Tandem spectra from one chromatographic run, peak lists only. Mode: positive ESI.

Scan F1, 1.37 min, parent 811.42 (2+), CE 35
data = [(666.13,14),(680.12,48),(681.03,5),(722.68,13),(727.74,5),(736.67,100),(787.92,11),(788.52,9),(793.56,7),(1065.44,7),(1164.56,14),(1165.55,9),(1221.50,6),(1222.54,5)]

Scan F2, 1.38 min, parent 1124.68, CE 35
data = [(994.54,4),(995.56,7),(1038.65,4),(1065.65,44),(1066.60,100),(1096.62,4),(1105.63,10),(1106.61,26)]

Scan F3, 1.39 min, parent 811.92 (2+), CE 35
data = [(666.19,16),(680.19,57),(680.91,39),(722.81,13),(723.54,12),(736.76,100),(737.37,79),(737.99,13),(788.24,19),(788.91,21),(793.73,13),(802.31,14),(1165.45,21),(1166.47,16)]

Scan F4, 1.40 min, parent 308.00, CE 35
data = [(174.97,9),(202.01,32),(208.15,9),(209.11,8),(238.06,3),(244.07,91),(245.15,13),(265.96,61),(280.04,100)]

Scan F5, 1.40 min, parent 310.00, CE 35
data = [(175.12,3),(177.04,5),(202.04,10),(204.10,18),(209.21,6),(211.15,4),(240.03,3),(244.10,29),(245.22,14),(246.09,55),(247.10,7),(267.90,56),(281.14,10),(282.01,100)]

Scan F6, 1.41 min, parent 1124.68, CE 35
data = [(994.64,4),(995.65,8),(1038.62,5),(1065.75,49),(1066.62,100),(1096.70,4),(1105.65,8),(1106.64,28)]

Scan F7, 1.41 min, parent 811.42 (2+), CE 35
data = [(666.19,15),(680.35,69),(722.44,6),(723.15,21),(728.08,6),(736.68,100),(737.39,43),(788.41,25),(794.00,7),(1066.54,8),(1164.49,12),(1165.51,19),(1166.52,6),(1222.49,11)]

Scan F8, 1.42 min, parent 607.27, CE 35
data = [(363.15,9),(395.19,100),(396.22,5)]

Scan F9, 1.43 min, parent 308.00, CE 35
data = [(175.03,9),(202.01,28),(208.16,8),(209.14,9),(244.08,89),(245.10,13),(265.96,48),(279.99,100)]

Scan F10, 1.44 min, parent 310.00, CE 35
data = [(175.03,4),(177.10,4),(202.09,9),(204.03,16),(208.19,4),(209.16,5),(210.13,4),(239.98,3),(244.06,27),(245.23,9),(246.03,56),(247.03,7),(267.94,61),(281.91,100)]

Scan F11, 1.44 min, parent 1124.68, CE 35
data = [(995.67,7),(1038.74,3),(1065.82,26),(1066.64,100),(1105.74,4),(1106.61,26)]

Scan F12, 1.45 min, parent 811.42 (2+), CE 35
data = [(666.12,14),(679.84,28),(680.47,30),(722.61,14),(727.67,5),(736.59,100),(737.40,12),(788.11,20),(793.23,8),(801.68,5),(1065.44,7),(1164.52,17),(1165.54,10),(1221.53,7)]

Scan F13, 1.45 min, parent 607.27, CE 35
data = [(363.20,9),(395.15,100),(396.19,4)]

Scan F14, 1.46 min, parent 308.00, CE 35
data = [(175.10,8),(180.12,3),(202.09,28),(208.11,7),(209.18,10),(244.05,90),(245.13,14),(265.90,58),(279.95,100)]

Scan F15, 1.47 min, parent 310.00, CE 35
data = [(175.09,3),(177.16,7),(202.04,11),(204.05,24),(208.05,6),(209.11,5),(211.14,3),(244.01,32),(245.06,15),(246.01,65),(247.06,8),(267.90,62),(281.27,11),(282.08,100)]

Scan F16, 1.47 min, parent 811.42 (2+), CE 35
data = [(666.10,13),(680.06,49),(680.91,7),(722.61,13),(727.66,5),(736.56,100),(737.40,12),(787.80,9),(788.50,10),(801.73,6),(1065.48,7),(1164.49,16),(1165.50,10),(1221.55,7)]

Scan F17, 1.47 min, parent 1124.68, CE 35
data = [(995.59,8),(1038.53,5),(1065.73,30),(1066.62,100),(1096.59,4),(1105.78,6),(1106.66,26)]

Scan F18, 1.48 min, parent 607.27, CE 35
data = [(363.19,9),(395.18,100)]

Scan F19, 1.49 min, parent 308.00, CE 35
data = [(175.03,9),(202.06,30),(208.09,8),(209.14,10),(216.20,3),(238.07,3),(244.05,92),(245.07,12),(265.98,60),(280.01,100)]

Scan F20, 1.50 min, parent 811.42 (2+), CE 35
data = [(665.73,5),(666.52,9),(679.73,21),(680.50,40),(722.62,13),(736.61,100),(737.46,17),(788.07,16),(793.61,7),(801.99,9),(1065.50,5),(1164.53,15),(1165.51,13),(1222.51,6)]

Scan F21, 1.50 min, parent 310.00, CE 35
data = [(175.00,4),(177.11,5),(202.03,11),(204.03,17),(208.14,6),(209.17,7),(210.16,4),(244.12,33),(245.25,16),(246.10,57),(247.17,9),(267.91,61),(281.22,16),(282.03,100)]

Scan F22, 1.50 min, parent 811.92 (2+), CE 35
data = [(666.27,14),(680.25,56),(681.01,21),(722.80,13),(723.52,9),(736.73,100),(737.48,55),(788.51,24),(793.60,11),(802.14,11),(1164.51,9),(1165.52,19),(1166.51,8),(1222.54,8)]

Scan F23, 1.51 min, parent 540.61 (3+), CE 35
data = [(278.42,10),(327.26,100),(396.02,39),(397.85,58),(404.12,20),(426.34,16),(462.42,18),(482.93,67),(522.44,88),(523.78,27),(662.85,64),(735.29,90),(810.16,44),(826.33,28)]

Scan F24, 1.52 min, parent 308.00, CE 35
data = [(175.04,9),(202.00,28),(208.10,7),(209.11,8),(216.02,3),(238.10,3),(244.05,90),(245.11,13),(265.87,51),(279.96,100)]

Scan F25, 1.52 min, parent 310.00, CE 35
data = [(177.08,5),(202.05,9),(204.12,18),(208.18,5),(209.18,8),(210.10,3),(244.11,29),(245.16,11),(246.06,56),(247.14,8),(267.99,58),(281.13,8),(282.03,100)]

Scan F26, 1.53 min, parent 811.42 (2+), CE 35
data = [(666.08,13),(680.07,51),(680.88,9),(722.63,12),(736.56,100),(737.38,15),(788.04,18),(788.81,5),(793.15,7),(801.63,5),(1065.45,7),(1164.45,16),(1165.52,11),(1222.51,5)]

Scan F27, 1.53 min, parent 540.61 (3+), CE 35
data = [(326.32,6),(327.21,100),(336.09,12),(369.06,23),(386.25,45),(406.34,20),(471.62,8),(482.91,33),(509.42,14),(512.30,46),(522.18,31),(522.80,14),(554.94,4)]

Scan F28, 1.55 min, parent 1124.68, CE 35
data = [(994.53,5),(995.58,8),(1038.64,4),(1065.66,67),(1066.59,100),(1096.73,4),(1105.58,15),(1106.58,28)]

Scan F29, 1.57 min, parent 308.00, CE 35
data = [(175.08,9),(180.19,4),(202.09,27),(208.16,9),(209.19,10),(244.07,89),(245.09,13),(265.94,58),(279.96,100)]

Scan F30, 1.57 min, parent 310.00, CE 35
data = [(177.12,7),(201.99,11),(204.05,17),(208.16,5),(209.14,7),(210.17,3),(211.16,3),(244.07,31),(245.08,11),(246.05,61),(247.12,8),(267.95,62),(281.08,11),(282.00,100)]

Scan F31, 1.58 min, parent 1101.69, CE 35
data = [(485.29,16),(486.26,6),(504.38,7),(607.25,10),(647.26,29),(664.69,5),(665.33,100),(745.32,8),(891.34,5),(892.40,6),(970.48,4),(988.40,3),(1043.34,13),(1083.60,24)]

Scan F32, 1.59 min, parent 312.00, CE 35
data = [(177.12,6),(203.97,21),(206.12,9),(210.13,7),(211.15,9),(245.10,8),(246.02,63),(247.02,24),(248.03,32),(249.12,5),(269.24,13),(270.07,47),(283.02,26),(284.00,100)]

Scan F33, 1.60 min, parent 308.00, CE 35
data = [(175.11,9),(180.08,3),(201.99,30),(208.08,8),(209.17,10),(238.03,3),(244.07,89),(245.05,12),(266.00,56),(280.00,100)]

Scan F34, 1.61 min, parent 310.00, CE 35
data = [(177.06,6),(202.06,10),(203.97,20),(208.12,5),(209.12,6),(240.03,4),(244.03,32),(245.01,12),(246.04,59),(247.12,8),(267.18,5),(267.97,52),(281.02,8),(281.98,100)]

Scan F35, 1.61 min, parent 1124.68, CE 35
data = [(994.58,5),(995.65,8),(1038.60,4),(1065.64,53),(1066.61,100),(1096.67,4),(1105.58,13),(1106.55,28)]

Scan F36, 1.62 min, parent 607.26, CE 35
data = [(363.24,10),(395.17,100),(396.27,8)]

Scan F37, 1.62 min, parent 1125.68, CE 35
data = [(996.60,7),(1039.78,3),(1066.88,21),(1067.64,100),(1097.57,5),(1107.61,28)]

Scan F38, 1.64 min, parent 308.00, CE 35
data = [(175.08,9),(180.11,4),(202.02,29),(208.10,7),(209.18,9),(238.11,3),(244.05,86),(245.11,12),(265.91,53),(279.97,100)]

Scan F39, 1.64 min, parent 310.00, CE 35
data = [(177.15,5),(202.06,10),(204.12,17),(208.18,5),(209.11,6),(210.06,4),(244.05,29),(245.15,11),(246.07,55),(247.07,8),(267.33,7),(267.99,48),(281.90,100)]

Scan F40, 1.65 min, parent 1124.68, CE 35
data = [(994.57,5),(995.62,8),(1038.64,4),(1065.60,65),(1066.60,100),(1096.65,4),(1105.57,14),(1106.59,26)]

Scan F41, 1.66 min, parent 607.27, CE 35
data = [(363.18,9),(395.19,100),(396.18,7)]

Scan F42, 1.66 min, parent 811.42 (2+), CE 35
data = [(666.48,13),(680.06,53),(680.90,12),(722.76,16),(736.63,100),(737.45,20),(788.17,21),(793.12,8),(801.66,8),(1065.41,6),(1066.47,7),(1164.49,15),(1165.48,14),(1222.49,8)]

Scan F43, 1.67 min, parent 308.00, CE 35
data = [(175.08,8),(202.01,28),(208.12,7),(209.17,9),(238.02,3),(244.05,88),(245.06,13),(265.93,56),(279.98,100)]

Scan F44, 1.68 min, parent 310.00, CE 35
data = [(175.04,3),(176.94,6),(202.02,9),(204.13,18),(208.16,5),(209.09,6),(210.08,3),(211.18,3),(244.06,29),(245.19,10),(246.05,55),(247.15,8),(267.88,50),(281.91,100)]

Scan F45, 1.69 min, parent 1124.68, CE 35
data = [(994.56,5),(995.67,7),(1038.68,4),(1065.63,64),(1066.59,100),(1096.65,4),(1105.63,14),(1106.63,25)]

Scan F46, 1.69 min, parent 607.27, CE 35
data = [(363.18,9),(395.15,100)]

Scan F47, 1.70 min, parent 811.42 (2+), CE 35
data = [(665.81,7),(666.49,10),(680.08,51),(680.96,9),(722.62,15),(736.58,100),(737.44,16),(787.80,9),(788.53,14),(793.55,9),(1065.51,7),(1164.55,17),(1165.57,12),(1221.64,7)]

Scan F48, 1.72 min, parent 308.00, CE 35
data = [(175.06,8),(180.09,4),(202.09,29),(208.09,8),(209.16,8),(244.06,85),(245.07,14),(265.97,55),(279.98,100)]

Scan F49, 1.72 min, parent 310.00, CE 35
data = [(177.11,8),(202.01,12),(203.99,26),(208.15,5),(209.17,6),(210.08,4),(211.21,4),(244.02,33),(245.01,9),(246.01,66),(247.13,10),(267.95,66),(281.53,20),(282.13,100)]

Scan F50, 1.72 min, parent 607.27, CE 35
data = [(363.21,10),(395.23,100),(396.25,4),(575.19,3)]

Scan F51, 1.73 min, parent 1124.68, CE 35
data = [(995.60,7),(1038.64,4),(1065.84,24),(1066.63,100),(1096.71,3),(1105.83,4),(1106.60,28)]

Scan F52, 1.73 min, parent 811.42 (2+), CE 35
data = [(666.15,12),(680.14,51),(680.96,18),(722.79,13),(728.01,6),(736.71,100),(737.42,36),(788.43,20),(794.10,10),(802.00,6),(1164.65,11),(1165.54,18),(1166.53,6),(1222.58,7)]

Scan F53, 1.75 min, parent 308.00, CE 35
data = [(175.14,9),(202.02,27),(208.16,8),(209.18,9),(244.04,81),(245.15,13),(265.95,50),(279.95,100)]

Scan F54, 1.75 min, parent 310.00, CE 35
data = [(177.10,5),(202.06,11),(204.07,18),(208.15,5),(209.16,7),(210.16,3),(211.16,3),(244.08,30),(245.26,14),(246.09,55),(247.15,8),(267.87,52),(281.94,100)]

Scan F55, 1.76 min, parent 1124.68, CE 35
data = [(995.53,7),(1038.73,5),(1065.58,16),(1066.61,100),(1096.58,4),(1105.74,3),(1106.63,27)]

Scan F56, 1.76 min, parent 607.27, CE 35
data = [(363.19,9),(395.22,100),(396.25,7)]

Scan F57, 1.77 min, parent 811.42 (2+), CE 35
data = [(666.47,14),(680.36,73),(722.92,11),(736.76,100),(737.47,28),(788.21,18),(788.94,9),(793.79,7),(1065.41,6),(1066.42,9),(1164.51,10),(1165.51,19),(1166.57,7),(1222.46,9)]

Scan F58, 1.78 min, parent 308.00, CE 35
data = [(175.06,9),(180.15,4),(201.96,27),(208.11,6),(209.16,8),(223.08,3),(244.10,83),(245.11,13),(265.99,57),(280.02,100)]

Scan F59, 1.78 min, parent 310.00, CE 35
data = [(177.10,6),(202.04,10),(204.09,21),(208.15,5),(209.15,7),(210.15,4),(244.06,33),(245.13,16),(246.04,61),(247.02,9),(267.89,60),(281.15,11),(282.08,100)]

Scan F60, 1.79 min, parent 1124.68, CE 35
data = [(994.58,4),(995.60,7),(1038.68,4),(1065.59,49),(1066.61,100),(1096.66,4),(1105.63,10),(1106.64,26)]

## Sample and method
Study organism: Arabidopsis thaliana
MS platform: LTQ-FT (Thermo Fisher Scientific)
Sample: organism: Arabidopsis thaliana; isolate: KDRI2022_SE20_AT0001; genotype: wild-type; tissue: leaf
Dataset: Arabidopsis thaliana leaf metabolite analysis for a software test
